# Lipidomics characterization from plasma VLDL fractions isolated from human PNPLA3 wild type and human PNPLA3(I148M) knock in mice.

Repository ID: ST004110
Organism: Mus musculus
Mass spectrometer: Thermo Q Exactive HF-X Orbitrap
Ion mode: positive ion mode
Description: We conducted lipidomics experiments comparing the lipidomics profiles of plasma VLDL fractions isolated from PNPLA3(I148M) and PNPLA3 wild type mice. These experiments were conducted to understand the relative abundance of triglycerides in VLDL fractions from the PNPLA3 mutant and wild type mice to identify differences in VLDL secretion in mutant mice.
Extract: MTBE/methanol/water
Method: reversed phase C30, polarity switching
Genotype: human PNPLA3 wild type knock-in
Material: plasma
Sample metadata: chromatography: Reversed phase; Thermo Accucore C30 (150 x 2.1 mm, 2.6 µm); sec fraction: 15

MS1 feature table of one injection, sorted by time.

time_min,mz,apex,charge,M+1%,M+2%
19.84,235.1914,1.3e5,-,-,-
19.84,429.3189,1.2e5,-,-,-
19.86,939.7759,2.2e5,-,-,-
19.86,665.5994,2.0e5,-,-,-
19.86,787.6874,1.6e5,-,-,-
19.86,275.1468,1.4e5,-,-,-
19.86,240.1530,1.2e5,-,-,-
19.87,294.9390,1.8e5,-,-,-
19.87,240.1080,1.7e5,-,-,-
19.87,590.6069,1.5e5,-,-,-
19.87,204.1239,1.4e5,-,-,-
19.89,897.6945,3.0e5,1,80,-
19.89,255.0750,2.6e5,-,-,-
19.89,761.6716,2.3e5,-,-,-
19.89,645.6658,1.6e5,-,-,-
19.89,209.1649,1.5e5,-,-,-
19.89,444.3232,1.5e5,-,-,-
19.89,335.2190,1.4e5,-,-,-
19.89,466.3760,1.3e5,-,-,-
19.89,270.1424,1.3e5,-,-,-
19.89,283.0699,1.3e5,-,-,-
19.89,667.6629,1.2e5,-,-,-
19.89,272.1857,1.2e5,-,-,-
19.90,341.2662,3.6e5,-,-,-
19.90,989.7977,3.5e5,1,73,-
19.90,437.1935,2.3e5,-,-,-
19.90,735.6382,1.8e5,-,-,-
19.90,212.1757,1.7e5,-,-,-
19.90,201.1234,1.7e5,-,-,-
19.90,243.0193,1.6e5,-,-,-
19.90,743.6781,1.5e5,-,-,-
19.90,406.2932,1.4e5,-,-,-
19.90,225.2073,1.3e5,-,-,-
19.92,633.6310,2.8e5,-,-,-
19.92,689.6428,1.8e5,-,-,-
19.92,321.2643,1.5e5,-,-,-
19.92,510.4039,1.4e5,-,-,-
19.92,286.2376,1.4e5,-,-,-
19.92,339.2138,1.2e5,-,-,-
19.93,942.7559,3.9e5,1,72,-
19.93,338.2175,2.0e5,-,-,-
19.93,562.5758,1.7e5,-,-,-
19.93,263.1865,1.5e5,-,-,-
19.93,341.2299,1.3e5,-,-,-
19.95,249.1707,2.4e5,-,-,-
19.95,814.7146,1.7e5,-,-,-
19.95,875.7564,1.4e5,-,-,-
19.96,965.7926,3.4e5,1,83,-
19.96,283.2244,2.8e5,-,-,-
19.96,297.1670,1.6e5,-,-,-
19.96,340.3324,1.6e5,-,-,-
19.96,278.1601,1.5e5,-,-,-
19.96,329.1572,1.4e5,-,-,-
19.96,278.2689,1.2e5,-,-,-
19.98,257.1360,1.7e5,-,-,-
19.98,740.7031,1.6e5,-,-,-
19.98,311.1446,1.5e5,-,-,-
19.98,945.8311,1.5e5,-,-,-
19.98,271.1763,1.4e5,-,-,-
19.98,259.1517,1.3e5,-,-,-
19.98,293.1969,1.1e5,-,-,-
19.99,965.7009,2.1e5,-,-,-
19.99,343.2457,1.6e5,-,-,-
19.99,766.7195,1.6e5,-,-,-
19.99,354.2849,1.4e5,-,-,-
19.99,216.1458,1.2e5,-,-,-
20.01,239.0802,2.3e5,-,-,-
20.01,279.1573,1.3e5,-,-,-
20.02,432.2806,1.7e5,-,-,-
20.02,246.1204,1.6e5,-,-,-
20.02,293.1721,1.6e5,-,-,-
20.02,218.1080,1.5e5,-,-,-
20.02,559.5568,1.5e5,-,-,-
20.02,440.3852,1.2e5,-,-,-
20.03,432.2382,1.3e5,-,-,-
20.03,265.1266,1.3e5,-,-,-
20.03,267.1436,1.2e5,-,-,-
20.05,545.5408,1.6e5,-,-,-
20.05,240.1808,1.2e5,-,-,-
20.05,281.1722,1.1e5,-,-,-
20.06,213.1710,1.9e5,-,-,-
20.06,258.1562,1.9e5,-,-,-
20.06,320.2559,1.7e5,-,-,-
20.06,295.2128,1.7e5,-,-,-
20.06,228.1457,1.5e5,-,-,-
20.06,281.2335,1.4e5,-,-,-
20.08,325.1984,2.4e5,-,-,-
20.08,254.1610,1.7e5,-,-,-
20.08,297.2033,1.2e5,-,-,-
20.08,302.2337,1.2e5,-,-,-
20.09,476.3066,1.5e5,-,-,-
20.09,277.0692,1.5e5,-,-,-
20.09,549.5366,1.4e5,-,-,-
20.09,518.2600,1.3e5,-,-,-
20.11,939.7773,2.0e5,-,-,-
20.11,229.1047,1.4e5,-,-,-
20.11,746.5636,1.4e5,-,-,-
20.11,686.6559,1.2e5,-,-,-
20.12,214.0500,1.6e5,-,-,-
20.12,265.0034,1.5e5,-,-,-
20.12,278.2689,1.4e5,-,-,-
20.14,923.7115,3.5e5,1,62,-
20.14,740.5777,2.1e5,-,-,-
20.14,281.1598,1.5e5,-,-,-
20.14,240.1528,1.2e5,-,-,-
20.14,859.7620,1.2e5,-,-,-
20.15,973.7268,3.9e5,1,71,-
20.15,356.2854,2.3e5,-,-,-
20.15,271.1764,1.8e5,-,-,-
20.15,210.1602,1.8e5,-,-,-
20.15,341.1117,1.6e5,-,-,-
20.15,483.2719,1.5e5,-,-,-
20.15,323.2190,1.5e5,-,-,-
20.17,248.1241,2.1e5,-,-,-
20.17,235.1915,1.5e5,-,-,-
20.17,240.1080,1.3e5,-,-,-
20.18,823.6794,4.0e5,1,65,-
20.18,932.7706,2.9e5,-,-,-
20.18,313.1620,2.2e5,-,-,-
20.18,993.8140,2.2e5,-,-,-
20.18,924.7808,2.1e5,-,-,-
20.18,856.7398,2.0e5,-,-,-
20.18,313.1168,2.0e5,-,-,-
20.18,331.2092,1.9e5,-,-,-
20.20,906.7559,4.1e5,1,72,-
20.20,941.7015,2.1e5,-,-,-
20.20,875.7557,1.9e5,-,-,-
20.20,882.7544,1.8e5,-,-,-
20.21,797.6636,1.8e5,-,-,-
20.21,311.1825,1.8e5,-,-,-
20.22,212.1394,1.4e5,-,-,-
20.22,278.1601,1.4e5,-,-,-
20.22,293.1970,1.2e5,-,-,-
20.24,619.5963,4.0e5,1,41,-
20.24,263.1866,1.6e5,-,-,-
20.24,291.2538,1.4e5,-,-,-
20.25,407.3346,1.6e5,-,-,-
20.25,252.1811,1.6e5,-,-,-
20.27,915.7762,3.6e5,-,-,-
20.27,938.7986,2.2e5,-,-,-
20.27,343.2243,2.0e5,-,-,-
20.28,891.6851,3.9e5,-,-,-
20.28,257.1359,1.7e5,-,-,-
20.28,217.1198,1.7e5,-,-,-
20.28,414.2698,1.7e5,-,-,-
20.30,880.7185,2.7e5,1,85,-
20.30,323.1454,2.2e5,-,-,-
20.30,295.2492,1.9e5,-,-,-
20.30,420.3320,1.6e5,-,-,-
20.30,301.1260,1.4e5,-,-,-
20.31,975.7421,2.6e5,1,75,-
20.31,237.1336,2.5e5,-,-,-
20.31,226.1299,1.9e5,-,-,-
20.31,675.6587,1.7e5,-,-,-
20.31,337.1604,1.6e5,-,-,-
20.31,224.1500,1.6e5,-,-,-
20.31,915.6851,1.6e5,-,-,-
20.31,277.2020,1.6e5,-,-,-
20.31,217.6842,1.5e5,-,-,-
20.31,432.2384,1.4e5,-,-,-
20.31,222.1348,1.4e5,-,-,-
20.33,339.1392,3.0e5,-,-,-
20.33,628.4999,1.8e5,-,-,-
20.33,212.1758,1.6e5,-,-,-
20.33,430.3642,1.6e5,-,-,-
20.33,263.1492,1.6e5,-,-,-
20.33,261.1961,1.5e5,-,-,-
20.33,766.7188,1.5e5,-,-,-
20.34,700.6072,3.8e5,-,-,-
20.34,996.8024,2.4e5,1,100,-
20.34,409.1983,2.2e5,-,-,-
20.34,372.2803,2.2e5,-,-,-
20.34,261.2424,1.8e5,-,-,-
20.34,204.1594,1.7e5,-,-,-
20.34,341.1115,1.7e5,-,-,-
20.34,286.2376,1.4e5,-,-,-
20.36,350.2664,3.9e5,-,-,-
20.36,917.6992,3.9e5,1,69,-
20.36,224.1876,2.3e5,-,-,-
20.36,791.6890,2.1e5,-,-,-
20.36,637.6249,2.0e5,-,-,-
20.36,937.7990,1.9e5,-,-,-
20.36,559.5561,1.4e5,-,-,-
20.36,689.6412,1.3e5,-,-,-
20.36,239.1042,1.3e5,-,-,-
20.37,245.1359,2.0e5,-,-,-
20.37,327.1776,1.9e5,-,-,-
20.37,743.6786,1.8e5,-,-,-
20.37,255.1451,1.7e5,-,-,-
20.37,265.1264,1.7e5,-,-,-
20.38,294.1550,2.3e5,-,-,-
20.38,309.2035,2.1e5,-,-,-
20.38,323.1825,1.8e5,-,-,-
20.38,270.1425,1.6e5,-,-,-
20.38,291.2536,1.4e5,-,-,-
20.40,882.7552,4.0e5,1,65,-
20.40,210.0986,1.6e5,-,-,-
20.40,453.3980,1.5e5,-,-,-
20.41,252.1447,2.2e5,-,-,-
20.41,216.1456,1.2e5,-,-,-
